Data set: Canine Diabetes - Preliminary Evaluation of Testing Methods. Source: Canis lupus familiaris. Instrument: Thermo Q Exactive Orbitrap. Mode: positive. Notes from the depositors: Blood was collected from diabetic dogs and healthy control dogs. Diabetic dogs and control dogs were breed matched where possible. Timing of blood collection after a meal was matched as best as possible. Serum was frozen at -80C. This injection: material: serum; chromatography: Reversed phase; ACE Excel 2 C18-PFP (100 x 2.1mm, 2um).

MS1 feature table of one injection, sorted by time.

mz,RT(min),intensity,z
88.509,9.23,1.1e5,-
186.149,9.23,9.6e4,-
143.551,9.23,8.0e4,-
321.021,9.23,7.8e4,-
163.544,9.24,4.8e5,2
152.036,9.24,1.1e5,-
82.019,9.25,1.3e5,-
91.505,9.25,1.0e5,-
109.101,9.28,1.2e5,-
147.062,9.28,7.7e4,-
279.120,9.29,2.3e5,1
274.164,9.29,1.2e5,-
82.518,9.29,8.3e4,-
82.537,9.31,3.5e5,-
256.169,9.31,8.1e4,-
83.517,9.32,2.1e5,-
104.532,9.32,1.6e5,-
251.125,9.32,1.4e5,-
103.532,9.32,1.1e5,-
205.060,9.32,9.0e4,-
155.047,9.32,7.9e4,-
79.018,9.33,2.6e5,-
208.154,9.34,8.7e5,1
131.107,9.34,5.4e5,1
170.553,9.34,4.7e5,-
73.065,9.34,2.1e5,-
236.185,9.34,2.0e5,-
156.067,9.34,2.0e5,-
73.532,9.34,1.3e5,-
222.170,9.34,1.0e5,-
220.136,9.36,5.5e5,-
170.046,9.36,4.8e5,-
149.533,9.36,3.3e5,-
159.065,9.36,2.5e5,-
241.068,9.36,1.4e5,-
130.050,9.36,1.3e5,-
178.089,9.36,1.1e5,-
158.538,9.36,1.1e5,-
203.109,9.36,9.0e4,-
201.112,9.37,9.0e4,-
251.161,9.40,1.7e5,-
351.031,9.40,1.1e5,-
211.169,9.40,9.6e4,-
321.021,9.41,5.1e5,1
362.047,9.41,2.5e5,1
90.507,9.41,2.3e5,-
244.985,9.41,1.3e5,-
336.993,9.42,1.0e5,-
267.120,9.43,1.9e5,-
290.195,9.43,1.1e5,-
262.164,9.43,9.9e4,-
216.159,9.45,2.7e5,-
384.295,9.45,1.9e5,1
198.148,9.45,1.6e5,-
389.250,9.45,1.4e5,1
367.268,9.45,9.8e4,-
345.226,9.46,3.6e5,1
82.022,9.47,5.6e5,-
239.125,9.47,2.7e5,1
90.507,9.47,2.2e5,-
212.604,9.47,1.4e5,-
155.059,9.47,9.6e4,-
214.122,9.47,8.8e4,-
175.057,9.49,7.6e4,-
327.216,9.50,2.4e5,1
103.037,9.50,2.2e5,-
367.208,9.50,9.2e4,-
82.537,9.51,3.7e5,-
369.165,9.51,9.7e4,-
291.195,9.51,7.5e4,-
83.517,9.52,2.0e5,-
130.159,9.52,8.5e4,-
218.211,9.54,3.0e5,-
91.504,9.54,1.0e5,-
441.245,9.54,8.3e4,-
194.081,9.55,3.9e5,-
90.503,9.55,8.6e4,-
220.169,9.56,1.3e5,-
273.138,9.56,8.0e4,-
70.012,9.58,8.7e5,-
95.044,9.58,2.6e5,-
90.507,9.58,2.5e5,-
227.127,9.58,9.6e4,-
214.086,9.59,9.0e5,1
82.537,9.59,3.8e5,-
79.018,9.60,2.3e5,-
83.517,9.60,2.1e5,-
179.106,9.60,7.8e4,-
82.022,9.62,5.5e5,-
183.101,9.62,1.1e5,-
161.059,9.62,1.0e5,-
201.112,9.62,9.0e4,-
345.226,9.63,2.0e5,-
73.532,9.63,1.2e5,-
90.009,9.63,1.0e5,-
176.106,9.63,9.7e4,-
367.208,9.63,8.9e4,-
161.096,9.64,1.4e5,-
214.122,9.64,1.1e5,-
369.187,9.64,8.4e4,-
102.007,9.67,3.2e5,-
246.133,9.67,1.1e5,-
111.537,9.70,5.0e5,-
295.151,9.70,3.3e5,-
233.174,9.70,2.7e5,1
255.156,9.70,2.5e5,-
250.200,9.71,9.9e4,-
325.161,9.71,9.7e4,-
160.075,9.71,8.4e4,-
146.060,9.72,7.7e5,-
147.062,9.72,2.8e5,-
253.141,9.72,9.7e4,-
156.042,9.72,9.2e4,-
272.131,9.73,2.0e5,-
82.537,9.74,3.6e5,-
141.127,9.74,1.7e5,-
90.549,9.74,8.8e4,-
149.059,9.76,2.2e5,-
211.096,9.76,2.1e5,-
135.080,9.76,2.0e5,-
77.998,9.76,1.3e5,-
166.052,9.76,9.4e4,-
82.518,9.76,8.1e4,-
83.517,9.77,2.3e5,-
79.018,9.77,2.1e5,-
126.005,9.77,8.4e4,-
193.973,9.78,1.9e5,-
333.214,9.80,9.5e4,-
90.008,9.80,9.2e4,-
167.106,9.80,8.0e4,-
82.022,9.81,6.3e5,-
90.507,9.81,3.5e5,-
109.042,9.81,2.4e5,-
295.151,9.81,1.9e5,-
73.532,9.81,1.4e5,-
91.504,9.81,1.4e5,-
215.127,9.81,7.6e4,-
173.117,9.83,1.0e5,-
70.012,9.85,7.9e5,-
162.067,9.85,2.7e5,2
203.127,9.85,1.5e5,-
103.031,9.86,4.2e5,-
99.014,9.86,2.3e5,-
130.065,9.86,1.5e5,-
153.127,9.86,9.8e4,-
327.216,9.87,2.4e5,1
73.532,9.87,1.3e5,-
171.138,9.87,1.1e5,-
367.208,9.87,7.6e4,-
363.216,9.89,4.7e5,-
216.159,9.89,1.3e5,-
82.019,9.89,1.2e5,-
88.509,9.89,9.7e4,-
186.018,9.90,1.8e5,-
442.336,9.91,2.2e5,1
447.292,9.91,8.4e4,-
227.127,9.93,6.5e5,-
223.169,9.93,3.7e5,1
183.101,9.93,2.7e5,-
249.109,9.93,1.5e5,-
215.127,9.94,2.3e5,-
168.067,9.94,2.3e5,-
197.117,9.94,1.6e5,-
263.161,9.94,1.2e5,-
179.106,9.94,1.1e5,-
205.158,9.94,1.0e5,-
207.101,9.95,1.5e5,-
89.008,9.95,1.1e5,-
191.104,9.95,1.0e5,-
152.016,9.95,8.7e4,-
101.925,9.95,7.8e4,-
222.146,9.96,3.4e5,1
82.537,9.96,2.9e5,-
295.151,9.96,1.3e5,-
216.159,9.99,2.7e5,-
127.111,9.99,8.5e4,-
123.044,10.00,8.7e5,-
172.057,10.00,6.5e5,2
84.064,10.00,6.2e5,1
194.052,10.00,5.9e5,2
119.049,10.00,4.4e5,-
159.530,10.00,4.2e5,-
200.164,10.00,4.0e5,1
147.044,10.00,3.7e5,-
304.115,10.00,3.1e5,-
224.128,10.00,2.3e5,-
175.535,10.00,2.2e5,-
326.097,10.00,2.1e5,-
366.085,10.00,2.1e5,-
107.049,10.00,2.0e5,-
346.070,10.00,1.9e5,-
152.560,10.00,1.8e5,-
361.106,10.00,1.8e5,-
305.043,10.00,1.7e5,-
377.078,10.00,1.5e5,-
533.325,10.00,1.5e5,-
277.027,10.00,1.5e5,-
140.036,10.00,1.4e5,-
516.298,10.00,1.3e5,1
164.068,10.00,1.3e5,-
